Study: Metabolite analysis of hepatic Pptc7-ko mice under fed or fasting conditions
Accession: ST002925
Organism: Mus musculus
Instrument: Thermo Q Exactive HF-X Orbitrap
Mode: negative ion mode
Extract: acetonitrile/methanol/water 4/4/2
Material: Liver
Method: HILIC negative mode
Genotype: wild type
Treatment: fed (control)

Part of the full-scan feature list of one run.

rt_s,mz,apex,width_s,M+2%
70,242.012,6.6e5,8,-
70,141.123,6.4e5,11,-
71,127.896,9.0e5,27,-
71,376.890,6.6e5,57,-
72,167.931,1.8e6,6,-
72,125.899,2.6e6,32,-
74,235.953,3.3e6,42,-
74,594.787,7.4e5,37,-
74,294.942,7.0e5,37,-
75,115.003,3.2e6,9,-
75,103.956,7.6e5,27,-
75,85.028,7.6e5,19,-
75,116.933,5.2e6,47,-
75,129.018,4.2e6,26,-
75,337.038,2.0e6,10,-
75,215.837,1.3e6,4,-
75,456.843,8.9e5,56,-
75,132.928,6.8e5,29,-
75,217.835,5.8e5,4,-
76,130.930,1.5e6,35,-
76,333.028,1.3e6,8,-
76,203.001,1.0e6,6,-
76,314.873,1.8e6,57,-
76,435.861,1.6e6,38,-
76,218.996,8.5e5,7,-
78,95.933,1.0e6,5,-
78,199.890,8.0e5,5,-
78,111.956,7.0e5,6,-
79,195.935,1.4e6,5,-
79,208.856,1.2e6,7,-
79,274.880,7.2e5,36,-
80,434.861,5.3e6,37,-
80,293.891,3.4e6,37,-
80,371.868,9.6e5,35,-
80,234.928,9.1e5,36,-
80,210.854,8.4e5,6,-
80,374.894,4.5e6,57,-
80,311.901,3.5e6,37,-
80,294.888,2.3e6,36,-
80,203.997,2.0e6,6,-
80,392.905,1.7e6,56,-
80,158.938,1.6e6,78,-
80,332.884,1.6e6,56,-
80,392.850,1.2e6,38,-
80,313.931,1.1e6,36,-
80,594.272,1.1e6,17,-
80,436.857,1.0e6,36,-
80,572.805,9.8e5,30,-
80,233.012,9.3e5,7,-
80,245.118,9.2e5,21,-
80,470.828,6.5e5,30,-
81,278.106,1.9e6,14,-
81,886.553,1.2e6,30,-
81,336.148,5.9e5,10,-
81,312.898,2.5e6,37,-
81,195.953,7.8e5,5,-
81,95.951,7.1e5,7,-
83,99.008,3.7e6,29,-
83,135.970,3.0e6,72,-
83,120.037,7.7e5,59,-
84,136.990,2.7e6,8,-
84,79.956,1.6e6,7,-
85,232.961,2.7e6,9,-
85,296.979,1.5e6,5,-
85,294.005,1.5e6,5,-
85,80.964,1.1e6,11,-
85,96.959,7.3e5,9,-
86,194.012,1.3e6,15,-
86,142.963,7.5e5,8,-
86,227.997,8.7e5,7,-
86,188.071,7.8e5,14,-
86,220.975,7.2e5,4,-
87,115.039,1.2e6,37,-
87,352.857,7.4e5,35,-
87,218.996,6.3e5,5,-
88,217.878,7.7e5,22,-
88,255.012,7.0e5,19,-
88,580.292,2.1e6,12,-
88,494.828,1.3e6,37,-
88,175.017,1.1e6,10,-
88,293.945,1.0e6,35,-
88,501.288,9.2e5,10,-
88,430.835,8.7e5,34,-
89,370.868,3.8e6,36,-
89,264.000,1.8e6,6,-
89,447.134,1.3e6,10,-
89,512.838,1.0e6,37,-
89,516.810,8.6e5,56,30
89,452.817,6.7e5,37,-
89,605.405,5.8e5,17,-
89,129.030,7.4e5,9,-
89,372.865,7.2e5,35,-
90,287.088,1.6e6,10,-
90,159.029,9.6e5,10,-
90,263.044,6.7e5,7,-
92,500.286,2.1e6,23,-
92,150.022,1.0e6,11,-
93,337.038,2.5e6,7,-
93,200.002,6.9e5,5,-
94,159.964,6.9e5,23,-
94,185.889,6.8e5,26,-
94,223.872,6.7e5,9,-
94,364.973,6.6e5,6,-
94,317.902,9.0e5,8,-
94,221.874,7.3e5,17,-
95,291.066,6.1e5,10,-
95,198.904,1.4e6,8,-
96,243.899,1.6e6,8,-
96,332.895,1.3e6,5,-
96,152.918,6.4e5,7,-
97,316.921,4.0e6,5,-
97,209.948,3.9e6,6,13
97,401.898,3.8e6,5,-
97,161.913,3.6e6,6,-
97,162.939,3.6e6,6,-
97,583.267,3.3e6,5,-
97,599.262,3.2e6,6,8
97,212.908,2.7e6,7,-
97,417.873,2.0e6,5,-
97,248.893,1.9e6,6,-
97,486.876,1.8e6,5,-
97,124.983,1.6e6,5,-
97,502.850,1.3e6,5,-
97,597.247,1.2e6,6,-
97,214.906,1.1e6,7,-
97,684.241,1.0e6,5,-
97,668.245,9.2e5,5,-
97,571.853,9.1e5,5,-
97,250.891,8.8e5,6,-
97,147.962,8.6e5,10,-
97,245.894,8.2e5,8,-
97,587.828,6.8e5,5,-
97,150.920,1.4e6,7,-
97,176.923,1.2e6,8,-
97,134.894,7.7e5,8,-
100,188.986,1.7e6,5,-
101,175.024,1.3e6,8,-
101,594.272,1.0e6,9,-
101,396.931,8.8e5,24,-
101,329.030,4.4e6,9,12
101,123.901,3.2e6,23,-
101,227.997,2.2e6,4,-
101,377.091,1.8e6,19,-
101,151.006,1.2e6,9,-
101,305.023,8.6e5,24,-
101,213.113,7.3e5,6,-
101,313.086,6.1e5,6,-
103,239.997,2.3e6,6,-
103,245.118,1.0e6,9,-
105,85.003,1.7e6,11,-
105,208.047,8.5e5,11,-
105,407.280,7.2e5,7,-
105,255.012,6.3e5,32,-
105,331.106,5.8e5,6,-
106,337.038,3.5e6,6,-
106,206.012,7.7e5,12,-
106,554.315,6.5e5,17,-
108,157.962,1.9e6,6,-
109,79.956,1.6e6,8,-
109,80.964,1.6e6,7,-
109,241.941,1.3e6,5,-
109,96.959,6.6e5,10,-
110,100.003,7.8e5,10,-
110,158.966,7.6e5,3,-
111,72.992,2.2e6,12,-
112,367.085,7.7e5,6,-
113,204.981,1.4e6,6,-
113,220.976,1.4e6,6,-
113,515.029,7.6e5,12,-
114,205.035,2.4e6,44,-
114,85.003,2.3e6,24,-
114,84.950,3.3e6,7,-
114,129.018,2.9e6,17,-
114,597.290,1.7e6,18,-
114,514.071,7.5e5,4,-
114,621.401,6.2e5,17,-
115,165.055,1.7e6,13,-
115,93.008,1.4e6,114,-
115,393.086,7.7e5,13,-
115,209.045,7.2e5,30,-
115,188.071,1.5e6,5,-
115,152.001,8.7e5,11,-
116,514.488,6.0e5,8,-
116,145.050,1.6e6,5,-
116,514.497,8.1e5,9,-
116,143.070,6.2e5,12,-
117,180.033,2.4e6,13,-
117,124.006,3.1e6,11,-
117,135.970,3.1e6,17,-
117,286.041,8.7e5,75,-
117,514.063,8.4e5,10,-
118,84.950,3.6e6,9,-
118,287.080,6.6e5,12,-
119,500.268,8.7e5,10,-
119,243.054,6.0e5,15,-
120,151.060,2.1e6,13,-
121,208.064,3.3e6,17,-
121,385.223,2.8e6,11,-
121,137.986,2.3e6,21,-
121,513.530,1.7e6,19,-
121,197.042,1.6e6,19,-
121,555.272,1.4e6,9,-
121,371.207,1.3e6,13,-
121,232.694,1.0e6,19,-
121,515.053,8.9e5,3,-
121,151.039,6.9e5,13,-
121,207.050,6.3e5,12,-
122,857.518,1.0e6,21,-
122,347.134,9.6e5,21,-
122,887.558,8.0e5,14,-
122,80.916,7.3e5,17,-
122,129.055,2.8e6,7,-
123,78.918,6.2e5,17,-
124,171.102,2.0e6,9,-
124,238.144,6.8e5,13,-
125,885.549,3.9e6,23,-
125,349.202,1.5e6,18,-
125,188.034,1.4e6,12,-
125,150.001,1.1e6,12,-
125,154.876,7.6e5,13,-
125,531.282,6.7e5,19,-
125,94.980,5.3e6,39,-
126,144.045,8.6e5,12,-
126,261.134,6.8e5,8,-
126,129.055,4.0e6,11,-
126,530.279,2.0e6,31,-
126,407.280,8.7e5,7,-
126,471.312,7.6e5,6,-
126,147.065,6.6e5,19,-
126,96.008,5.8e5,32,-
128,149.027,9.5e5,16,-
129,128.017,7.4e5,17,-
130,226.144,2.3e6,14,-
131,118.926,6.4e5,16,-
131,87.008,2.3e6,21,-
131,194.905,7.1e5,12,-
132,130.956,9.9e5,26,-
132,83.024,8.0e5,32,-
132,142.998,4.6e6,45,-
132,385.186,7.3e5,24,-
132,128.071,7.2e5,12,-
132,115.075,6.5e5,7,-
132,119.994,6.5e5,10,-
133,111.008,2.8e6,38,-
133,361.202,2.4e6,11,-
133,117.928,2.3e6,25,-
133,104.016,1.2e6,8,-
133,242.139,1.1e6,8,-
133,522.330,1.0e6,21,-
133,281.089,9.5e5,10,-
133,134.894,9.0e5,8,-
133,574.803,8.7e5,10,-
133,269.248,5.9e5,9,-
133,453.817,5.9e5,17,-
133,766.539,4.0e6,8,-
133,268.155,1.2e6,13,-
133,379.252,1.2e6,18,-
133,508.813,1.0e6,8,-
133,170.081,8.9e5,12,-
133,251.078,6.4e5,7,-
134,145.013,1.7e6,45,-
134,434.806,1.0e6,29,-
134,619.289,1.0e6,13,-
134,156.943,9.1e5,26,-
134,386.949,7.4e5,7,-
134,473.145,7.2e5,4,-
134,241.012,6.2e5,8,-
134,715.512,6.2e5,5,-
134,448.846,6.1e5,7,-
134,482.010,5.3e6,6,12
134,227.022,4.8e6,8,-
134,204.066,4.3e6,9,-
134,174.954,4.2e6,24,-
134,173.008,4.2e6,47,-
134,398.131,3.5e6,7,-
134,293.945,3.3e6,12,-
134,96.959,2.9e6,3,-
134,430.835,2.9e6,10,23
134,112.987,2.9e6,45,-
134,352.857,2.8e6,9,24
134,387.202,2.8e6,18,-
134,572.805,2.8e6,14,-
134,494.828,2.7e6,40,23
134,738.508,2.6e6,7,-
134,351.220,2.5e6,11,-
134,294.942,2.4e6,11,-
134,512.838,2.2e6,39,24
134,186.113,2.1e6,6,-
134,201.113,2.0e6,7,-
134,392.850,2.0e6,52,21
134,275.930,1.8e6,7,-
134,379.212,1.5e6,16,-
134,412.825,1.5e6,8,-
134,463.999,1.2e6,7,-
134,130.086,1.2e6,12,-
134,139.006,1.1e6,7,-
134,157.122,1.1e6,7,-
134,214.913,1.1e6,15,-
134,288.619,1.0e6,5,-
134,177.022,1.0e6,5,-
134,85.028,9.8e5,30,-
134,632.771,9.6e5,8,-
134,227.201,9.4e5,9,-
134,137.035,8.6e5,18,-
134,143.107,7.8e5,20,-
134,129.091,7.7e5,14,-
134,227.128,7.3e5,12,-
134,365.233,7.3e5,12,-
134,196.902,7.2e5,14,-
134,386.077,7.2e5,7,-
134,236.918,7.2e5,6,-
134,202.108,7.1e5,22,-
134,742.539,6.9e5,6,-
134,328.963,6.7e5,9,-
134,250.986,6.1e5,14,-
134,429.197,6.0e5,13,-
134,399.166,5.9e5,6,-
134,347.171,5.8e5,6,-
135,129.018,4.3e6,22,-
135,178.050,3.6e6,9,-
135,326.056,3.5e6,6,-
135,158.081,2.6e6,22,-
135,533.186,2.5e6,6,-
135,305.000,2.0e6,8,-
135,199.170,1.9e6,32,-
135,281.248,1.9e6,23,-
135,452.817,1.8e6,27,-
135,71.013,1.7e6,47,-
135,440.105,1.7e6,7,-
135,101.060,1.6e6,12,-
135,470.828,1.5e6,16,-
135,115.039,1.3e6,5,-
135,313.898,1.3e6,11,-
135,541.978,1.2e6,5,-
135,192.066,1.1e6,6,-
135,113.023,1.1e6,28,-
135,788.523,9.9e5,9,-
135,723.479,9.3e5,5,-
135,550.360,8.4e5,7,-
135,267.108,8.4e5,6,-
135,834.528,7.6e5,7,-
135,216.014,7.5e5,9,-
135,768.547,6.7e5,5,-
135,490.801,6.5e5,9,-
135,293.176,6.0e5,14,-
135,452.871,5.9e5,15,-
135,157.086,5.8e5,33,-
135,450.835,5.8e5,22,-
135,309.095,4.4e6,22,-
135,274.880,2.0e6,12,-
135,155.946,1.5e6,23,-
135,273.171,1.3e6,5,-
135,790.539,1.3e6,7,-
135,208.072,8.4e5,22,-
135,145.086,6.9e5,10,-
135,512.784,5.9e5,16,-
136,84.950,4.0e6,18,-
136,185.012,1.9e6,27,-
136,672.765,6.3e5,19,-
136,85.003,2.0e6,6,-
136,376.890,9.2e5,23,-
136,142.014,8.1e5,33,-
136,234.975,6.9e5,22,-
137,374.839,8.0e5,25,-
137,196.090,7.0e5,19,-
137,374.948,6.1e5,29,-
138,85.003,2.1e6,4,-
138,146.907,1.8e6,34,-
139,229.035,7.8e5,20,-
140,314.873,2.5e6,77,-
140,97.003,1.7e6,15,-
140,315.872,6.0e5,24,-
140,119.975,3.7e6,43,-
140,129.018,3.1e6,7,-
140,112.014,1.7e6,13,-
141,122.975,4.0e6,14,-
141,178.071,8.2e5,19,-
141,148.906,8.0e5,16,-
141,135.970,3.4e6,14,-
141,183.015,1.7e6,11,-
142,327.114,5.3e6,21,-
142,254.961,4.2e6,150,-
142,392.905,2.5e6,68,-
142,332.884,2.3e6,68,-
142,254.906,2.0e6,60,-
142,474.853,1.9e6,35,-
142,414.887,1.9e6,39,-
142,315.927,1.7e6,40,-
142,436.857,1.7e6,67,-
142,396.930,1.3e6,33,-
142,516.810,1.3e6,29,32
142,534.820,9.0e5,34,-
142,276.943,7.3e5,32,-
142,654.809,6.2e5,16,-
142,172.036,1.4e6,12,-
142,215.042,9.1e5,15,-
143,147.029,4.2e6,10,-
143,135.043,1.9e6,23,-
143,107.035,1.7e6,23,-
143,122.975,4.6e6,2,-
